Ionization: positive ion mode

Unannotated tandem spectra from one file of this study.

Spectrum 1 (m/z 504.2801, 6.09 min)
s (over 50%):
97.0288,147.1174
m (15 to 50%):
74.9113,166.6790

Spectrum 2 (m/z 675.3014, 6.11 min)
s (over 50%):
101.5510,218.7597

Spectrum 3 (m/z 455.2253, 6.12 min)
s (over 50%):
147.0769,275.1636
m (15 to 50%):
67.0552,81.0706,119.0495

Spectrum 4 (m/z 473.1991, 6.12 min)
s (over 50%):
85.0288,220.4231
m (15 to 50%):
57.7876

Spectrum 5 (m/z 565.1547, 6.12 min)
s (over 50%):
167.0340
m (15 to 50%):
81.0340,97.0289,145.0288,153.0185
w (up to 15%):
67.0183,243.0639,302.0413

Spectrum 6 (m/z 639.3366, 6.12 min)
s (over 50%):
81.0342,163.0388

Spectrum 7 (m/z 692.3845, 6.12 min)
s (over 50%):
172.9845

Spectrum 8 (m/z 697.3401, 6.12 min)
s (over 50%):
69.0343,217.9751
m (15 to 50%):
61.0295,193.1231

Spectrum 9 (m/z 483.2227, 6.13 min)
s (over 50%):
85.0290,127.0388
m (15 to 50%):
79.0547,105.0182,143.0849,145.1007,157.1014,189.1635,397.1831
w (up to 15%):
61.0287,125.0956,215.1422,231.0490

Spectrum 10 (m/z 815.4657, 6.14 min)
s (over 50%):
153.3736

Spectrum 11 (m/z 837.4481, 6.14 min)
s (over 50%):
188.0743,432.2578,545.3401

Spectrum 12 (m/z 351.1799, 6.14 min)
s (over 50%):
81.0703,95.0860
m (15 to 50%):
79.0549,121.1012,161.1326

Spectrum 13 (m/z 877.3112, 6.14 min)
s (over 50%):
75.3413

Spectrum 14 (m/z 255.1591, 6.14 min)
s (over 50%):
57.0705,79.0547,105.0706,119.0855,227.0710
m (15 to 50%):
55.0183,75.0266,135.1171,149.1331,181.0653

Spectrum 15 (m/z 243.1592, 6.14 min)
s (over 50%):
67.0549,81.0341
m (15 to 50%):
91.0548,95.0500,105.0701,117.0703,131.0494,145.1007,151.1115,207.1384
w (up to 15%):
189.1275

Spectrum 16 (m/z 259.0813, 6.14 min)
s (over 50%):
69.0341
m (15 to 50%):
59.0319,163.0391,215.0707

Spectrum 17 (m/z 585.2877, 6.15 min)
s (over 50%):
203.0521,363.0900
m (15 to 50%):
201.0366
w (up to 15%):
160.8800

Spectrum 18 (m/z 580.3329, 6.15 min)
s (over 50%):
81.0703,105.0698,133.1010,261.0748
m (15 to 50%):
67.0546,175.1475

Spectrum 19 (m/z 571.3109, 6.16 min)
s (over 50%):
81.0705
m (15 to 50%):
93.0702,105.0702,109.1012,119.0860,121.1010,155.1659,201.1644,305.2509,335.0913,550.1394

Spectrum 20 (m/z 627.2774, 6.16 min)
s (over 50%):
67.5019,193.5127,239.2956

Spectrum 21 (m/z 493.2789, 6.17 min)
s (over 50%):
79.0549,85.0288,91.0545,163.1118
m (15 to 50%):
97.0290,117.0702,131.0855,163.0393

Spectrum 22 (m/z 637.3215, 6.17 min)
s (over 50%):
81.0341,95.5334,191.3364
m (15 to 50%):
133.8689

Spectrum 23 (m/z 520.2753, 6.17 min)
s (over 50%):
219.1737,272.0635
m (15 to 50%):
69.0340,85.0287,135.1167
w (up to 15%):
81.0341,95.0859,119.0853,166.8181,251.1166

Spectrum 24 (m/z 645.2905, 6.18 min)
s (over 50%):
241.8896,297.1234

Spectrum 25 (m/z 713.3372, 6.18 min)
s (over 50%):
215.4180
m (15 to 50%):
84.0807

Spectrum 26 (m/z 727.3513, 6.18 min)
s (over 50%):
134.9906

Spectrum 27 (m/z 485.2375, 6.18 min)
s (over 50%):
219.1741
m (15 to 50%):
107.0859,137.0959,201.1637
w (up to 15%):
81.0341,87.0080,99.0446,133.1010

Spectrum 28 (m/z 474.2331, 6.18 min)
s (over 50%):
120.0808,166.0859,191.1438
m (15 to 50%):
93.0701,97.0651

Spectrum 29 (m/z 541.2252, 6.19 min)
s (over 50%):
217.4988,289.0525,368.1307
m (15 to 50%):
119.0854

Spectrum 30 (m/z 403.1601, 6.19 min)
s (over 50%):
97.0287,125.0233
m (15 to 50%):
53.9162,57.0704,69.0340,127.0394

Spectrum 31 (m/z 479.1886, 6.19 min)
s (over 50%):
163.0386,214.9950,269.9891,315.0862
m (15 to 50%):
79.0546,393.1856

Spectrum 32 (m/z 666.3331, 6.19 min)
s (over 50%):
118.5331,198.1778

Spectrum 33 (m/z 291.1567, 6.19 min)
s (over 50%):
147.0443,185.0596,189.0905,215.0706
m (15 to 50%):
65.0391,91.0545,128.0620,141.0698,155.0477,232.0961,273.1844

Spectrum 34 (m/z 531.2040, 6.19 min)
s (over 50%):
216.4055
m (15 to 50%):
203.7360

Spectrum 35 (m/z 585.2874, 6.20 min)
s (over 50%):
363.0896
w (up to 15%):
203.0527

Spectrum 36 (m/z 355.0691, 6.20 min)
s (over 50%):
91.0578

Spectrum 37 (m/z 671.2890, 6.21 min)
s (over 50%):
289.0528
m (15 to 50%):
72.0814,174.7181,210.4496

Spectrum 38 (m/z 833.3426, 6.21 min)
s (over 50%):
58.9328,62.8906,76.9925,122.0104,150.1412,221.9729

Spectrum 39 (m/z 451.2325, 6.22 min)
s (over 50%):
69.0341,93.0700,145.1015
m (15 to 50%):
55.0550,57.0705,79.0548,103.0392,117.0706,142.0775,183.1172,199.1474,273.0658,287.0549
w (up to 15%):
129.0695

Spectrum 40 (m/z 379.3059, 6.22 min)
s (over 50%):
60.0561
m (15 to 50%):
67.0545,79.0545,107.0851,130.0970

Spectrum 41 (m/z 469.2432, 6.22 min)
s (over 50%):
69.0342,81.0341,97.0288,119.0859,201.1623,203.1797
m (15 to 50%):
55.0550,114.0436,157.1009,173.1324

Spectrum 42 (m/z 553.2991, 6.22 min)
s (over 50%):
67.0550,81.0340,93.0703,105.0700,133.1007,287.2368,368.1341

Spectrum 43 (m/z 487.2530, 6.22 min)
s (over 50%):
69.0705,81.0341
m (15 to 50%):
55.0550,95.0862,107.0858,119.0857,125.1327,215.1278
w (up to 15%):
55.0186,91.0548,105.0186,149.1323,201.1640

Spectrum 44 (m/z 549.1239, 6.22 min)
s (over 50%):
69.0341,81.0341,258.0517
m (15 to 50%):
147.0439,167.0341

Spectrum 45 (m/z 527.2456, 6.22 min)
s (over 50%):
483.2566
m (15 to 50%):
441.2453
w (up to 15%):
245.0648,261.1833

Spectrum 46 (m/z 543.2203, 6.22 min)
s (over 50%):
73.9874,163.0393,289.0545
m (15 to 50%):
109.0135

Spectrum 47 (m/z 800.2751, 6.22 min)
s (over 50%):
216.2052
m (15 to 50%):
112.3774,163.0383

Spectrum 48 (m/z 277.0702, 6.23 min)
s (over 50%):
97.0289,203.0704
m (15 to 50%):
57.0341,65.0391,67.0548,79.0546,111.0444,121.1012,128.0623,137.0234,163.0390,167.0493,173.0598,201.0547

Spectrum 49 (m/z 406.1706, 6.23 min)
s (over 50%):
214.9023,244.0968,300.2908
m (15 to 50%):
57.0702,86.0967

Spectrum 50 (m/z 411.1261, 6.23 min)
s (over 50%):
123.0056
m (15 to 50%):
215.3451

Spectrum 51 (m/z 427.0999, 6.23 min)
s (over 50%):
81.0706

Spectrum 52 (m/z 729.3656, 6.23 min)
s (over 50%):
59.1672,138.2358,352.9765

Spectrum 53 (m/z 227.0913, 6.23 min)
s (over 50%):
55.0186,79.0549,97.0289
m (15 to 50%):
71.0134,83.0497,107.0858,121.0650,127.0755,143.0339,153.0181,155.0337,171.0290,191.0705

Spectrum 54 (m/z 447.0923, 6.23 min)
s (over 50%):
145.0288,243.0652
m (15 to 50%):
111.0083

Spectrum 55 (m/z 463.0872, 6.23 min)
s (over 50%):
135.0442
m (15 to 50%):
285.0766
w (up to 15%):
203.0335,258.0509

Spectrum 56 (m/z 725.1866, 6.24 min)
s (over 50%):
119.0497

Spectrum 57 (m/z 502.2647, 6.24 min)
s (over 50%):
105.0700,117.0700,131.0857,201.1641
m (15 to 50%):
81.0702,161.1314,269.7587

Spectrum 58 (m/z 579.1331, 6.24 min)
s (over 50%):
147.0441
w (up to 15%):
91.0547

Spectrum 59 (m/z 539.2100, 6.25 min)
s (over 50%):
289.0536
m (15 to 50%):
80.7910,235.2052

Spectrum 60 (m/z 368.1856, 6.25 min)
s (over 50%):
93.0704
m (15 to 50%):
121.0555
